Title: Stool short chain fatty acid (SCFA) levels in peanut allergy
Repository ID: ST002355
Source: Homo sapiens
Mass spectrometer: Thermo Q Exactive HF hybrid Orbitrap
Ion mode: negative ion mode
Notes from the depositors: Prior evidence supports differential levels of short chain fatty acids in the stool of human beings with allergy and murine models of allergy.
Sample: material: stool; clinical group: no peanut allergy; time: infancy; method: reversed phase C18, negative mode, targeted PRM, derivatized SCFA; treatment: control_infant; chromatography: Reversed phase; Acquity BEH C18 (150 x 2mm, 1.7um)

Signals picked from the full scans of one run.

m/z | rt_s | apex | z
301.1241 | 346 | 1.1e4 | -
206.0567 | 346 | 2.6e4 | -
295.9827 | 346 | 1.8e4 | -
399.9206 | 346 | 1.6e4 | -
375.8442 | 346 | 1.5e4 | -
474.9554 | 346 | 1.2e4 | -
248.8873 | 347 | 2.2e4 | -
200.9330 | 347 | 1.6e4 | -
420.9075 | 347 | 1.4e4 | -
294.9153 | 347 | 1.3e4 | -
367.9072 | 347 | 1.3e4 | -
154.8978 | 347 | 1.2e4 | -
288.9539 | 347 | 1.7e4 | -
273.9839 | 347 | 1.5e4 | -
282.9502 | 347 | 1.5e4 | -
401.9263 | 347 | 1.3e4 | -
292.9094 | 347 | 1.5e4 | -
199.8990 | 347 | 1.4e4 | -
403.8792 | 348 | 1.8e4 | -
321.1209 | 348 | 1.6e4 | -
350.9246 | 348 | 1.5e4 | -
277.8772 | 348 | 1.3e4 | -
160.8921 | 348 | 1.2e4 | -
155.0307 | 348 | 1.2e4 | -
366.1023 | 348 | 2.8e4 | -
292.9461 | 348 | 2.5e4 | -
182.9214 | 348 | 2.3e4 | -
320.9042 | 348 | 1.4e4 | -
198.0298 | 348 | 1.1e4 | -
472.0599 | 348 | 1.1e4 | -
187.8884 | 348 | 8.8e3 | -
219.9312 | 348 | 8.7e3 | -
207.9842 | 348 | 8.1e3 | -
181.9467 | 348 | 6.8e3 | -
273.9190 | 348 | 1.4e4 | -
383.0874 | 348 | 2.8e4 | -
486.0545 | 348 | 2.6e4 | -
440.0488 | 348 | 2.2e4 | -
480.0578 | 348 | 1.9e4 | -
162.8928 | 348 | 1.4e4 | -
424.8192 | 348 | 1.3e4 | -
350.8591 | 348 | 1.2e4 | -
466.1224 | 348 | 1.1e4 | -
156.9869 | 348 | 1.1e4 | -
200.1662 | 348 | 1.1e4 | -
265.9111 | 348 | 9.1e3 | -
182.9456 | 348 | 9.0e3 | -
169.0501 | 348 | 7.9e3 | -
227.9668 | 348 | 7.2e3 | -
290.0424 | 349 | 1.7e4 | -
373.9059 | 349 | 1.1e4 | -
384.8757 | 349 | 9.3e3 | -
416.8476 | 349 | 9.1e3 | -
278.0900 | 349 | 7.9e3 | -
356.9413 | 349 | 7.3e3 | -
480.0671 | 349 | 1.1e4 | -
165.0551 | 349 | 8.4e3 | -
488.0514 | 349 | 8.0e3 | -
290.9715 | 349 | 6.5e3 | -
398.8873 | 349 | 5.5e3 | -
432.0670 | 349 | 1.2e4 | -
365.8899 | 349 | 1.1e4 | -
339.9109 | 349 | 1.0e4 | -
315.8644 | 349 | 9.4e3 | -
301.0311 | 349 | 8.8e3 | -
166.0137 | 349 | 6.9e3 | -
320.8915 | 349 | 5.6e3 | -
197.1230 | 350 | 2.9e4 | -
401.1717 | 350 | 1.8e4 | -
354.8972 | 350 | 8.7e3 | -
271.9249 | 350 | 8.3e3 | -
402.8995 | 350 | 8.1e3 | -
447.1773 | 350 | 7.3e3 | -
322.9144 | 350 | 6.9e3 | -
270.9489 | 350 | 6.7e3 | -
325.9070 | 350 | 6.2e3 | -
249.0302 | 350 | 5.6e3 | -
171.9405 | 350 | 5.3e3 | -
154.9275 | 350 | 1.4e4 | -
199.8991 | 350 | 1.3e4 | -
248.9098 | 350 | 8.6e3 | -
366.8882 | 350 | 7.7e3 | -
259.9198 | 350 | 6.6e3 | -
244.8885 | 350 | 5.6e3 | -
321.9044 | 350 | 1.1e4 | -
185.0064 | 350 | 8.0e3 | -
239.1231 | 350 | 7.7e3 | -
377.8445 | 350 | 6.2e3 | -
441.8934 | 350 | 5.8e3 | -
361.8730 | 351 | 2.3e4 | -
454.2584 | 351 | 1.9e4 | -
296.8908 | 351 | 6.3e3 | -
237.9563 | 351 | 5.6e3 | -
282.0736 | 351 | 5.2e3 | -
249.9194 | 351 | 9.3e3 | -
318.9527 | 351 | 7.8e3 | -
173.0814 | 351 | 2.3e4 | -
369.8614 | 351 | 1.4e4 | -
256.9211 | 351 | 1.2e4 | -
239.0150 | 351 | 7.7e3 | -
